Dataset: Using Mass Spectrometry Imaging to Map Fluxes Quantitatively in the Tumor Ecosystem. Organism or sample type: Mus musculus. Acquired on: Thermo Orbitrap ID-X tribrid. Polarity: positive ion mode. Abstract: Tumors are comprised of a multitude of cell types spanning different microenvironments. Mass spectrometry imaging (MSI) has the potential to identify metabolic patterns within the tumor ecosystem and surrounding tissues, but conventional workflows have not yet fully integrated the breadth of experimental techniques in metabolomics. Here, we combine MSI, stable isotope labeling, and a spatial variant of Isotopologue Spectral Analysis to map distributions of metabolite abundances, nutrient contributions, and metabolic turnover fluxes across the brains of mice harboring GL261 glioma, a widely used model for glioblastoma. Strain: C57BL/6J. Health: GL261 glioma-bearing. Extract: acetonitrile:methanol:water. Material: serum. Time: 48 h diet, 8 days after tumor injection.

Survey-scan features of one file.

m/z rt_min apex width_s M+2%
106.089 8.08 1.2e4 11 -
218.975 8.08 7.9e3 22 -
144.066 8.08 7.2e3 361 -
334.186 8.08 6.8e3 9 -
325.143 8.08 6.4e3 53 -
663.453 8.08 5.7e3 51 -
237.148 8.08 5.6e3 63 -
215.128 8.08 5.6e3 31 -
274.274 8.08 5.2e3 13 -
137.983 8.12 4.5e4 9 -
242.642 8.12 4.2e4 13 -
128.071 8.12 3.6e4 339 -
252.977 8.12 2.7e4 9 -
257.932 8.12 2.7e4 7 -
226.180 8.12 1.6e4 425 -
149.931 8.12 8.1e3 151 -
144.934 8.12 7.0e3 9 -
396.880 8.12 6.2e3 9 -
229.143 8.12 5.8e3 31 -
239.164 8.12 5.4e3 92 -
258.920 8.15 3.8e4 33 -
115.123 8.15 3.7e4 81 -
318.903 8.15 2.6e4 13 -
314.915 8.15 2.1e4 64 -
248.022 8.15 1.8e4 13 -
133.028 8.15 1.6e4 18 -
135.117 8.15 6.2e3 79 -
132.077 8.19 4.3e4 9 -
253.964 8.19 3.7e4 22 -
313.947 8.19 1.6e4 13 -
116.107 8.19 1.4e4 26 -
73.076 8.19 1.1e4 42 -
428.941 8.19 8.9e3 9 -
237.937 8.19 8.6e3 183 -
193.105 8.19 5.3e3 16 -
159.117 8.19 5.0e3 33 -
423.986 8.23 1.8e4 11 -
201.160 8.23 5.8e3 44 -
308.992 8.27 2.9e4 13 -
484.956 8.27 1.7e4 11 -
599.950 8.27 1.7e4 9 -
508.901 8.27 1.2e4 11 -
144.986 8.27 1.2e4 28 -
369.962 8.30 9.6e4 13 -
337.935 8.30 2.7e4 13 -
545.926 8.30 2.4e4 11 -
176.962 8.30 1.9e4 21 -
176.978 8.30 1.9e4 24 -
660.920 8.30 1.7e4 9 -
97.005 8.30 1.4e4 39 -
95.997 8.30 1.0e4 24 -
202.997 8.30 9.6e3 17 -
102.130 8.30 8.2e3 37 -
144.138 8.30 7.8e3 52 -
836.884 8.30 7.1e3 9 -
472.872 8.30 5.6e3 11 -
92.033 8.30 5.1e3 19 -
173.081 8.30 4.9e3 21 -
199.987 8.34 6.5e4 32 -
278.162 8.34 2.6e4 11 -
352.921 8.34 1.8e4 11 -
306.168 8.34 1.0e4 8 -
304.162 8.34 1.0e4 11 -
352.952 8.34 9.2e3 11 -
335.130 8.34 8.9e3 48 -
217.998 8.34 8.1e3 54 -
277.180 8.34 7.9e3 329 -
305.165 8.34 7.8e3 8 -
240.968 8.34 7.0e3 19 -
121.065 8.34 7.0e3 15 -
375.905 8.34 6.6e3 13 -
167.082 8.34 6.1e3 330 -
157.029 8.34 5.4e3 57 -
253.180 8.34 5.3e3 61 -
276.155 8.37 4.2e4 11 -
299.004 8.37 2.9e4 43 -
277.159 8.37 2.6e4 11 -
721.890 8.37 2.6e4 17 -
550.869 8.37 1.8e4 72 -
279.165 8.37 1.7e4 11 -
275.988 8.37 1.6e4 30 -
392.915 8.37 1.4e4 37 -
280.169 8.37 1.2e4 9 -
176.983 8.37 7.2e3 17 -
88.233 8.37 6.9e3 41 -
185.128 8.37 6.5e3 32 -
223.169 8.37 6.3e3 15 -
400.306 8.37 5.8e3 20 -
88.234 8.37 5.4e3 17 -
181.142 8.37 5.3e3 11 -
211.169 8.37 5.3e3 15 -
125.038 8.37 4.9e3 28 -
185.154 8.37 4.1e3 17 -
97.991 8.41 3.5e4 324 -
255.945 8.41 2.4e4 72 -
352.922 8.41 2.2e4 37 -
279.686 8.41 1.0e4 19 -
897.853 8.41 9.0e3 26 -
147.977 8.41 6.2e3 33 -
160.965 8.41 6.1e3 30 -
96.081 8.41 6.0e3 79 -
147.065 8.41 4.8e3 19 -
257.978 8.44 6.9e4 46 15
239.967 8.44 5.2e4 61 -
176.981 8.44 8.7e3 19 -
663.454 8.44 7.5e3 57 -
218.211 8.44 5.2e3 50 -
334.186 8.44 5.0e3 17 -
880.827 8.48 4.4e4 35 -
374.905 8.48 4.3e4 39 -
280.994 8.48 3.3e4 43 -
176.965 8.48 2.2e4 34 -
352.925 8.48 2.1e4 19 -
284.295 8.48 8.7e3 318 -
241.965 8.48 8.0e3 46 -
173.129 8.48 6.3e3 15 -
283.175 8.48 5.9e3 59 -
376.902 8.48 5.6e3 13 -
209.154 8.48 5.5e3 55 -
158.081 8.48 4.2e3 24 -
149.023 8.51 1.8e4 422 -
107.086 8.51 1.0e4 279 -
128.107 8.51 7.4e3 15 -
151.075 8.51 6.3e3 39 -
721.507 8.51 4.9e3 11 -
197.117 8.55 5.7e3 59 -
212.128 8.55 5.6e3 39 -
187.097 8.55 4.5e3 17 -
88.113 8.59 1.1e4 32 -
142.123 8.59 6.0e3 43 -
163.112 8.59 5.3e3 55 -
108.056 8.59 5.2e3 13 -
219.138 8.59 5.1e3 33 -
123.040 8.62 3.7e4 326 -
126.091 8.62 2.9e4 22 -
143.118 8.62 2.2e4 22 -
101.107 8.66 8.3e4 83 -
132.077 8.66 3.6e4 28 -
73.076 8.66 3.0e4 11 -
139.018 8.66 2.0e4 326 -
210.061 8.66 1.5e4 11 -
211.064 8.66 1.3e4 11 -
147.076 8.66 1.0e4 28 -
204.123 8.66 7.7e3 44 -
153.066 8.66 6.2e3 44 -
318.191 8.66 5.7e3 66 -
157.086 8.66 5.0e3 24 -
91.095 8.66 4.7e3 28 -
90.021 8.66 4.7e3 32 -
183.993 8.66 4.7e3 37 -
576.411 8.66 4.5e3 30 -
137.107 8.66 4.2e3 13 -
167.118 8.69 6.6e3 63 -
116.002 8.69 6.4e3 63 -
206.025 8.69 5.4e3 24 -
133.086 8.73 6.5e3 61 -
134.091 8.73 6.1e3 48 -
202.968 8.73 5.9e3 52 -
147.092 8.73 5.8e3 40 -
176.107 8.73 4.8e3 29 -
308.091 8.77 1.4e4 17 -
98.096 8.77 6.5e3 83 -
179.118 8.77 5.0e3 42 -
121.065 8.77 4.9e3 31 -
167.143 8.77 4.9e3 24 -
119.117 8.80 1.8e4 18 -
75.100 8.80 1.1e4 116 -
155.070 8.80 5.3e3 44 -
128.107 8.80 4.9e3 35 -
172.153 8.84 5.9e3 151 -
193.159 8.84 5.1e3 22 -
181.142 8.84 5.1e3 24 -
211.169 8.84 5.1e3 38 -
237.185 8.84 4.8e3 15 -
169.122 8.88 5.3e3 63 -
131.070 8.88 4.7e3 20 -
352.948 8.91 1.1e4 20 -
251.122 8.91 5.6e3 22 -
176.983 8.91 4.9e3 31 -
88.114 8.95 7.4e3 20 -
89.071 8.99 1.2e4 90 -
72.044 8.99 9.1e3 90 -
153.102 8.99 7.3e3 324 -
85.076 8.99 6.0e3 46 -
229.143 8.99 5.8e3 29 -
83.086 8.99 5.6e3 93 -
140.071 8.99 5.4e3 74 -
239.128 9.03 4.8e3 18 -
133.076 9.03 4.7e3 11 -
190.957 9.06 8.7e3 171 -
173.129 9.06 5.1e3 22 -
99.067 9.06 5.1e3 20 -
257.150 9.06 4.5e3 18 -
618.774 9.10 1.1e4 13 -
132.077 9.10 1.1e4 29 -
147.931 9.10 8.2e3 160 -
165.113 9.10 4.7e3 11 -
614.772 9.14 3.0e4 18 28
206.152 9.14 1.9e4 16 -
237.148 9.14 6.2e3 42 -
399.347 9.14 5.1e3 29 -
175.148 9.14 4.7e3 22 -
174.077 9.14 4.3e3 16 -
321.913 9.17 1.8e4 40 -
144.979 9.17 1.1e4 22 -
258.917 9.17 1.0e4 24 -
125.082 9.17 5.8e3 38 -
335.131 9.17 5.6e3 18 -
165.127 9.17 5.2e3 22 -
244.191 9.17 5.1e3 27 -
158.081 9.17 4.7e3 18 -
246.206 9.17 4.6e3 33 -
155.118 9.21 8.0e3 114 -
629.838 9.21 6.8e3 126 -
119.069 9.21 5.1e3 15 -
414.862 9.25 2.0e4 136 -
770.765 9.25 1.6e4 128 -
141.102 9.25 7.0e3 313 -
251.185 9.25 6.4e3 46 -
142.123 9.25 4.5e3 27 -
674.723 9.28 1.9e4 37 -
354.915 9.28 8.9e3 40 -
198.112 9.28 7.0e3 57 -
91.095 9.28 6.4e3 13 -
79.054 9.28 4.4e3 15 -
132.965 9.32 5.8e3 64 -
128.143 9.32 5.4e3 26 -
552.845 9.36 1.0e5 177 -
145.097 9.36 5.6e3 15 -
100.039 9.36 5.5e3 66 -
121.076 9.36 5.4e3 44 -
104.109 9.39 1.4e5 20 -
728.809 9.39 6.2e4 170 -
104.111 9.39 5.9e4 15 -
393.907 9.39 2.2e4 183 -
454.858 9.39 1.7e4 155 -
241.965 9.39 7.3e3 53 -
107.070 9.39 6.8e3 145 -
212.164 9.39 6.7e3 188 -
80.024 9.39 6.6e3 35 -
169.097 9.43 6.5e3 105 -
115.095 9.43 6.1e3 46 -
105.104 9.47 1.3e5 20 -
104.113 9.47 3.9e4 9 -
104.111 9.47 3.8e4 20 -
104.100 9.47 2.9e4 15 -
104.116 9.47 2.4e4 15 -
104.115 9.47 2.3e4 15 -
104.101 9.47 2.3e4 22 -
104.098 9.47 2.0e4 20 -
104.093 9.47 1.1e4 20 -
532.385 9.47 7.7e3 46 -
104.073 9.47 6.4e3 11 -
182.154 9.47 5.2e3 84 -
179.118 9.47 4.3e3 15 -
104.114 9.50 2.6e4 13 -
612.811 9.50 1.7e4 153 -
173.409 9.50 1.5e4 26 -
104.170 9.50 1.1e4 26 -
104.090 9.50 9.3e3 11 -
553.846 9.50 9.2e3 175 -
200.165 9.50 9.1e3 272 -
81.053 9.50 8.9e3 161 -
729.810 9.50 8.2e3 115 -
104.125 9.50 7.9e3 15 -
96.081 9.50 6.1e3 46 -
193.159 9.50 5.2e3 42 -
104.079 9.50 4.8e3 11 -
726.845 9.54 4.9e4 168 -
104.117 9.54 1.5e4 20 -
792.747 9.54 7.8e3 147 -
219.138 9.54 6.8e3 26 -
742.819 9.57 5.6e3 24 -
150.055 9.57 5.6e3 109 -
109.076 9.61 1.6e5 22 -
116.037 9.61 6.0e3 40 -
297.243 9.61 4.4e3 20 -
126.103 9.65 1.2e5 20 -
122.099 9.65 2.2e4 24 -
146.983 9.65 5.9e3 16 -
198.113 9.65 5.3e3 18 -
212.128 9.65 5.1e3 103 -
352.925 9.68 1.1e4 13 -
265.112 9.68 9.7e3 22 -
187.108 9.68 8.1e3 24 -
170.154 9.68 5.4e3 35 -
182.118 9.68 5.3e3 27 -
128.143 9.68 4.7e3 27 -
175.144 9.72 3.6e4 13 -
122.071 9.72 1.3e4 55 -
193.097 9.72 6.2e3 22 -
144.048 9.72 5.6e3 13 -
100.039 9.72 5.5e3 20 -
176.962 9.72 4.5e3 36 -
136.087 9.76 6.0e3 103 -
173.129 9.76 5.5e3 256 -
332.186 9.76 4.1e3 16 -
404.207 9.80 8.3e3 318 -
148.097 9.80 6.4e3 312 -
146.984 9.80 5.7e3 18 -
202.040 9.83 7.4e3 58 -
193.134 9.83 6.2e3 252 -
92.016 9.83 5.7e3 62 -
197.117 9.83 5.7e3 94 -
318.191 9.83 5.4e3 24 -
117.102 9.83 5.4e3 62 -
133.105 9.83 5.0e3 25 -
204.123 9.83 4.7e3 42 -
144.979 9.87 9.9e3 56 -
135.112 9.87 9.0e3 16 -
401.879 9.87 6.6e3 11 -
395.891 9.87 5.9e3 115 -
134.118 9.91 3.0e4 53 -
153.066 9.91 6.4e3 243 -
168.077 9.91 6.0e3 16 -
186.149 9.91 5.9e3 236 -
369.250 9.91 5.9e3 11 -
656.753 9.91 4.9e3 31 -
174.113 9.91 4.8e3 16 -
239.164 9.91 4.6e3 18 -
318.300 9.91 4.5e3 22 -
81.045 9.94 1.6e5 249 -
104.037 9.94 2.7e4 165 -
135.117 9.94 7.7e3 64 -
158.129 9.94 5.4e3 11 -
192.159 9.94 5.4e3 53 -
357.250 9.98 1.1e4 22 -
179.128 9.98 8.3e3 16 -
185.128 9.98 6.4e3 20 -
211.169 9.98 4.5e3 18 -
253.180 9.98 4.4e3 27 -
146.983 10.02 5.9e3 25 -
204.147 10.02 5.7e3 11 -
444.332 10.02 5.6e3 42 -
157.086 10.02 5.2e3 25 -
121.065 10.02 5.0e3 76 -
394.891 10.06 1.2e5 177 -
676.712 10.06 1.9e4 25 -
138.055 10.06 8.2e3 160 -
190.957 10.06 7.8e3 240 -
494.851 10.06 5.8e3 103 -
251.185 10.06 5.8e3 76 -
202.925 10.06 5.4e3 20 -
246.206 10.06 5.1e3 116 -
164.128 10.09 5.2e4 40 -
76.076 10.09 1.9e4 78 -
209.103 10.09 6.7e3 224 -
206.154 10.09 6.5e3 67 -
399.347 10.09 6.2e3 89 -
184.133 10.09 6.0e3 80 -
95.997 10.09 5.2e3 31 -
693.738 10.09 4.9e3 18 -
178.086 10.09 4.1e3 16 -
354.908 10.13 5.4e3 89 -
120.102 10.13 4.6e3 18 -
162.112 10.17 1.7e4 53 -
170.065 10.17 5.9e3 20 -
183.993 10.17 5.3e3 25 -
147.117 10.17 5.3e3 51 -
181.142 10.17 3.9e3 20 -
352.948 10.20 9.2e3 96 -
390.891 10.20 7.9e3 181 -
298.912 10.20 4.8e3 18 -
750.791 10.24 2.7e4 153 -
411.918 10.24 2.5e4 186 -
149.060 10.24 7.5e3 249 -
137.107 10.24 6.6e3 29 -
144.138 10.24 5.5e3 22 -
142.123 10.24 5.2e3 45 -
108.056 10.24 4.6e3 29 -
673.780 10.28 6.3e3 80 -
200.128 10.28 6.3e3 60 -
215.128 10.28 5.3e3 27 -
174.077 10.28 4.9e3 67 -
193.159 10.28 4.9e3 22 -
246.243 10.28 4.4e3 47 -
278.175 10.28 4.3e3 18 -
550.881 10.32 9.2e4 173 -
772.772 10.32 8.9e3 133 -
239.128 10.32 4.7e3 20 -
122.060 10.32 4.3e3 40 -
254.948 10.35 4.1e4 192 -
167.074 10.35 1.0e4 13 -
634.793 10.35 8.5e3 144 -
121.076 10.35 5.6e3 63 -
225.196 10.35 5.2e3 20 -
168.066 10.39 5.4e3 67 -
177.127 10.39 5.4e3 29 -
217.998 10.39 3.9e3 20 -
188.958 10.43 8.4e3 205 -
119.117 10.43 7.4e3 16 -
705.867 10.43 5.1e3 27 -
149.096 10.43 4.6e3 45 -
191.139 10.46 3.2e4 16 -
714.681 10.46 1.5e4 13 -
168.077 10.46 5.8e3 71 -
169.097 10.46 5.3e3 72 -
147.977 10.46 5.3e3 65 -
705.665 10.50 2.5e4 16 -
722.692 10.50 9.4e3 20 -
